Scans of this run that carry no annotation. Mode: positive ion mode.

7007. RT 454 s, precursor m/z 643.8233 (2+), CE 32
101.071 : 21; 102.055 : 13; 110.071 : 100; 120.082 : 12; 129.066 : 5; 129.102 : 23; 130.050 : 68; 136.076 : 17; 147.077 : 63; 159.089 : 6; 195.085 : 8; 201.123 : 12; 228.096 : 7; 247.108 : 9; 266.166 : 6; 584.292 : 5; 635.316 : 5; 643.823 : 37

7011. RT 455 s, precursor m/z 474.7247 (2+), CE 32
70.065 : 21; 72.081 : 22; 84.044 : 40; 84.081 : 30; 86.096 : 26; 88.039 : 29; 102.055 : 33; 110.072 : 47; 129.102 : 29; 144.065 : 100; 188.071 : 59; 189.087 : 92; 199.073 : 34; 205.098 : 38; 217.081 : 48; 465.720 : 26; 603.326 : 54; 732.365 : 78

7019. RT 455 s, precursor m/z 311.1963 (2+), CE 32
69.070 : 8; 110.071 : 19; 111.075 : 4; 212.642 : 4; 246.674 : 6; 255.680 : 38; 256.177 : 11; 264.685 : 23; 265.188 : 6; 269.674 : 4; 278.682 : 46; 279.180 : 15; 287.688 : 100; 288.189 : 23; 288.696 : 5; 301.684 : 20; 302.185 : 5; 311.198 : 35

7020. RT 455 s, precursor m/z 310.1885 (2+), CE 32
69.070 : 8; 110.071 : 19; 156.077 : 3; 212.140 : 4; 246.173 : 6; 255.178 : 36; 255.678 : 14; 264.184 : 23; 264.685 : 6; 269.172 : 3; 278.181 : 39; 278.679 : 17; 287.186 : 85; 287.688 : 27; 301.183 : 18; 301.687 : 6; 310.189 : 100; 332.220 : 5

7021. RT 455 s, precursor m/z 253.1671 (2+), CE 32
81.070 : 100; 84.081 : 22; 84.960 : 6; 99.080 : 55; 133.088 : 9; 134.096 : 6; 186.121 : 20; 186.622 : 5; 195.126 : 10; 226.153 : 13; 235.158 : 14; 235.657 : 6; 244.161 : 28; 260.164 : 8; 345.255 : 7; 371.234 : 6; 389.243 : 66; 390.250 : 14

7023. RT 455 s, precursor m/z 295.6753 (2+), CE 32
81.070 : 21; 84.044 : 45; 84.081 : 36; 102.055 : 31; 130.051 : 23; 236.879 : 20; 240.664 : 53; 241.168 : 18; 250.894 : 20; 254.661 : 43; 255.163 : 16; 263.673 : 60; 264.174 : 18; 272.687 : 29; 277.665 : 48; 286.670 : 100; 287.173 : 42; 295.676 : 59

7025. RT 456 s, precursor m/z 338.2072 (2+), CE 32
84.081 : 100; 110.072 : 29; 136.076 : 9; 156.077 : 23; 213.098 : 9; 249.179 : 14; 255.180 : 9; 272.180 : 23; 278.183 : 9; 287.186 : 33; 317.212 : 12; 320.688 : 46; 321.189 : 18; 329.203 : 19; 329.699 : 34; 341.197 : 8; 494.253 : 13; 529.305 : 26

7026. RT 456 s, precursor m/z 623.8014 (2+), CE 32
86.097 : 99; 101.071 : 39; 102.055 : 16; 110.072 : 100; 120.081 : 54; 129.103 : 51; 136.076 : 80; 165.054 : 14; 182.081 : 25; 201.125 : 13; 203.102 : 22; 231.097 : 24; 247.108 : 14; 292.130 : 34; 293.115 : 24; 310.142 : 17; 824.397 : 13; 937.473 : 12

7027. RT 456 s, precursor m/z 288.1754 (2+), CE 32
69.070 : 12; 81.070 : 24; 84.045 : 13; 84.081 : 39; 110.072 : 26; 234.665 : 12; 242.170 : 24; 242.673 : 11; 255.678 : 23; 256.675 : 11; 264.685 : 19; 265.173 : 77; 265.676 : 30; 278.682 : 15; 279.172 : 19; 279.665 : 48; 288.178 : 100; 400.267 : 11

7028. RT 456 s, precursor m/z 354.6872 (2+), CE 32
84.045 : 9; 84.081 : 11; 86.096 : 26; 110.072 : 58; 112.112 : 40; 114.056 : 12; 156.077 : 100; 156.104 : 9; 166.087 : 6; 186.090 : 11; 209.129 : 11; 215.792 : 7; 227.139 : 75; 228.140 : 7; 269.159 : 8; 302.767 : 8; 337.164 : 7; 454.239 : 16

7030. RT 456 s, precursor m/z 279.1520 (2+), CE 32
60.045 : 49; 81.070 : 18; 95.060 : 10; 95.085 : 8; 106.051 : 33; 109.064 : 12; 110.071 : 35; 136.542 : 8; 149.024 : 63; 241.130 : 9; 261.145 : 26; 261.647 : 8; 264.877 : 9; 270.147 : 100; 270.648 : 22; 302.802 : 8; 406.248 : 15; 434.247 : 20

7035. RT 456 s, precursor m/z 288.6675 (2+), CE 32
69.070 : 13; 70.065 : 13; 81.070 : 47; 84.081 : 100; 99.044 : 13; 99.080 : 23; 213.128 : 16; 231.139 : 35; 234.665 : 13; 242.168 : 19; 248.157 : 13; 253.160 : 12; 265.174 : 72; 265.674 : 21; 271.169 : 46; 279.169 : 27; 279.665 : 49; 280.174 : 36

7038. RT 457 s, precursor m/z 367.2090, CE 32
64.064 : 9; 72.081 : 14; 84.081 : 24; 110.071 : 28; 188.066 : 11; 349.199 : 17; 367.206 : 100

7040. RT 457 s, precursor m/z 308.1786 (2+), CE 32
57.519 : 21; 62.348 : 20; 69.047 : 22; 84.081 : 39; 113.932 : 22; 153.041 : 100; 190.872 : 23; 191.146 : 29; 193.915 : 22; 200.157 : 57; 208.885 : 24; 218.868 : 29; 262.894 : 50; 310.270 : 23; 463.314 : 52; 521.173 : 24

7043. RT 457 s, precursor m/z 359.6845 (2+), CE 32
74.060 : 13; 84.044 : 12; 84.080 : 5; 86.097 : 100; 102.055 : 4; 110.072 : 6; 119.082 : 12; 132.102 : 53; 184.075 : 5; 186.092 : 37; 195.077 : 5; 230.114 : 16; 244.092 : 4; 245.078 : 5; 302.781 : 4; 343.129 : 5; 345.141 : 11; 474.187 : 10

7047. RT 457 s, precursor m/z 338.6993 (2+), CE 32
84.081 : 24; 110.072 : 27; 156.077 : 6; 255.178 : 20; 264.182 : 24; 272.181 : 10; 278.182 : 26; 278.680 : 11; 287.186 : 100; 287.691 : 25; 315.696 : 6; 320.690 : 12; 321.187 : 7; 329.209 : 6; 329.697 : 23; 330.193 : 7; 338.700 : 74; 494.254 : 6

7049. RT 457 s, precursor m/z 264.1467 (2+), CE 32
53.421 : 12; 74.847 : 13; 81.070 : 26; 110.072 : 55; 116.071 : 29; 117.074 : 13; 120.080 : 16; 156.076 : 38; 164.075 : 16; 171.085 : 16; 184.093 : 12; 213.110 : 25; 227.452 : 14; 232.139 : 31; 246.143 : 28; 255.141 : 100; 255.642 : 22; 519.906 : 12

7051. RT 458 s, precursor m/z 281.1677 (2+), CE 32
61.624 : 4; 84.081 : 4; 136.076 : 4; 190.872 : 4; 226.890 : 4; 236.876 : 4; 241.164 : 6; 248.909 : 5; 248.970 : 5; 249.161 : 6; 249.669 : 7; 258.166 : 18; 258.664 : 5; 265.021 : 6; 266.997 : 6; 283.031 : 14; 299.062 : 100; 300.064 : 6

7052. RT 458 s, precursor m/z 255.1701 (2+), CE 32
53.158 : 16; 70.066 : 22; 110.071 : 15; 159.122 : 17; 168.127 : 34; 215.165 : 54; 224.172 : 29; 225.042 : 25; 227.023 : 19; 228.156 : 16; 236.656 : 28; 237.159 : 100; 237.660 : 26; 240.938 : 39; 241.039 : 47; 241.951 : 19; 246.166 : 46; 257.033 : 16

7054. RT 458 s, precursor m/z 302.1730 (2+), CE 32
81.070 : 71; 84.081 : 100; 99.081 : 47; 110.072 : 19; 114.102 : 23; 216.247 : 14; 244.131 : 19; 261.160 : 11; 271.170 : 10; 284.172 : 14; 292.692 : 20; 293.176 : 16; 293.669 : 18; 340.229 : 11; 410.283 : 13; 428.284 : 15; 430.306 : 14; 456.288 : 12

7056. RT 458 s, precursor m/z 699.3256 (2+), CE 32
101.071 : 13; 110.071 : 100; 120.081 : 9; 129.102 : 15; 130.050 : 8; 136.076 : 16; 147.076 : 10; 156.078 : 7; 195.082 : 5; 201.124 : 10; 213.096 : 16; 237.129 : 5; 677.332 : 41; 677.838 : 21; 849.431 : 5; 849.768 : 5; 861.426 : 5; 1141.548 : 6

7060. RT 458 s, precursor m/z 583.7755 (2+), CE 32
84.045 : 22; 86.097 : 17; 110.072 : 100; 136.075 : 34; 162.091 : 9; 165.055 : 10; 182.081 : 12; 201.124 : 8; 209.140 : 12; 219.113 : 19; 263.139 : 14; 384.168 : 8; 568.766 : 9; 572.774 : 14; 573.022 : 19; 573.273 : 10; 681.325 : 9; 681.661 : 9

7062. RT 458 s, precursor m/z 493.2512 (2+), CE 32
70.065 : 14; 72.081 : 95; 86.096 : 15; 88.040 : 18; 110.072 : 26; 113.071 : 30; 114.055 : 15; 187.108 : 16; 195.114 : 16; 201.124 : 23; 212.139 : 100; 239.150 : 18; 240.134 : 46; 463.216 : 13; 532.273 : 68; 647.300 : 38; 746.369 : 54; 747.371 : 13

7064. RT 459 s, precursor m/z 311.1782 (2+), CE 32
84.045 : 11; 85.029 : 8; 110.072 : 28; 130.050 : 8; 233.167 : 9; 247.166 : 21; 256.185 : 45; 256.685 : 18; 265.191 : 27; 265.691 : 9; 270.166 : 7; 279.188 : 37; 279.687 : 16; 287.688 : 8; 288.190 : 100; 288.691 : 33; 302.190 : 19; 302.691 : 8

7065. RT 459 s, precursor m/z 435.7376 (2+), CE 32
70.065 : 18; 72.081 : 100; 88.039 : 18; 113.071 : 26; 114.055 : 17; 152.070 : 15; 195.113 : 16; 201.123 : 14; 212.139 : 100; 240.134 : 42; 251.141 : 17; 274.187 : 15; 287.135 : 17; 403.229 : 41; 405.702 : 21; 532.273 : 44; 631.342 : 70; 632.343 : 17

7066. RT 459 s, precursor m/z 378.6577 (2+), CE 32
74.060 : 7; 84.044 : 6; 86.097 : 70; 88.039 : 6; 110.072 : 11; 151.670 : 6; 241.066 : 6; 264.106 : 7; 267.080 : 13; 300.103 : 28; 300.607 : 7; 322.117 : 8; 339.131 : 12; 347.176 : 8; 356.645 : 100; 357.145 : 26; 378.655 : 43; 599.199 : 11

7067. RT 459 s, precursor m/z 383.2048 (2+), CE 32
70.065 : 18; 84.045 : 13; 116.071 : 15; 136.077 : 13; 175.119 : 100; 181.062 : 15; 225.093 : 30; 234.100 : 16; 243.103 : 52; 286.149 : 16; 304.159 : 22; 311.089 : 31; 365.194 : 35; 374.202 : 49; 374.701 : 24; 383.206 : 93; 433.201 : 14; 459.219 : 47

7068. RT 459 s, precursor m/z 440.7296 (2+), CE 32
81.070 : 28; 84.081 : 20; 86.096 : 44; 99.081 : 15; 110.071 : 85; 112.113 : 35; 129.102 : 16; 209.131 : 16; 227.139 : 87; 278.176 : 21; 284.173 : 15; 306.166 : 16; 324.180 : 100; 408.236 : 24; 418.734 : 69; 419.236 : 25; 422.270 : 24; 582.333 : 22

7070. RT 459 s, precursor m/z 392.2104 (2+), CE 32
70.065 : 40; 84.044 : 35; 110.072 : 30; 116.071 : 73; 120.081 : 100; 149.025 : 52; 175.120 : 93; 225.096 : 35; 243.103 : 67; 263.139 : 38; 277.118 : 36; 304.163 : 33; 351.704 : 27; 365.197 : 28; 374.200 : 99; 383.212 : 74; 383.708 : 57; 459.220 : 71

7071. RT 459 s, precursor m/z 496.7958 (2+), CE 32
81.070 : 11; 84.081 : 40; 86.096 : 18; 107.050 : 9; 110.071 : 28; 123.044 : 12; 129.102 : 16; 130.087 : 12; 146.045 : 35; 165.054 : 10; 201.124 : 12; 456.270 : 9; 461.301 : 11; 478.784 : 16; 479.307 : 25; 487.788 : 50; 488.293 : 23; 496.795 : 100

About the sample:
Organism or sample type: Homo sapiens
Mass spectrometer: Thermo Q Exactive HF-X Orbitrap
Study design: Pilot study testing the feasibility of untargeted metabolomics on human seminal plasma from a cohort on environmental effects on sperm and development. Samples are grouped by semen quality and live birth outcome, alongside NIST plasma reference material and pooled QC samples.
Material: seminal plasma
Birth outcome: Not-live birth
Clinical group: low semen quality
Sample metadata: seminal quality: LSQ
Project: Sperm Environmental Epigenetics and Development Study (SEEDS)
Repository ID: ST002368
